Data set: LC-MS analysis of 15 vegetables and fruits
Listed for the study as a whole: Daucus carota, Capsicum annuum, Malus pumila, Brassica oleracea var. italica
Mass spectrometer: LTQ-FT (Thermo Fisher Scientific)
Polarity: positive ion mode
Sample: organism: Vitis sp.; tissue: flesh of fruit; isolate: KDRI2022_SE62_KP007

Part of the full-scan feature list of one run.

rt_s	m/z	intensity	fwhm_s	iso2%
2213	867.210	2.0e5	26	16
2213	493.133	1.5e5	26	-
2225	1155.275	7.2e4	20	-
2240	575.270	2.5e4	14	-
2248	401.239	2.7e4	16	-
2257	420.186	7.8e4	20	-
2257	617.200	3.6e4	24	-
2268	445.161	2.9e4	18	-
2273	423.179	1.0e5	18	-
2273	344.133	7.1e4	28	-
2273	349.089	6.7e4	33	-
2273	675.188	5.1e4	23	-
2273	468.237	3.9e4	18	-
2277	519.243	7.8e4	17	-
2277	291.086	7.1e4	38	-
2277	387.201	6.1e4	22	-
2281	579.148	2.6e5	44	7
2281	630.296	2.3e4	33	-
2285	471.182	4.8e4	23	-
2285	747.131	3.4e4	33	-
2296	445.265	9.4e4	24	-
2331	634.043	4.1e4	17	-
2335	248.113	2.4e4	20	-
2339	325.139	1.0e5	18	-
2339	552.314	4.6e4	13	-
2342	379.099	6.2e4	34	-
2346	374.144	6.9e4	25	-
2346	735.209	5.3e4	25	-
2346	402.175	2.9e4	16	-
2346	195.065	2.4e4	25	-
2352	387.201	1.3e5	21	-
2352	432.259	2.9e4	14	-
2355	451.123	5.8e4	26	-
2372	867.210	1.6e5	35	20
2372	448.253	5.9e4	20	-
2372	453.209	4.1e4	20	-
2372	476.285	2.4e4	20	-
2372	413.216	2.3e4	15	-
2375	627.155	8.4e4	20	-
2383	1155.275	4.9e4	36	26
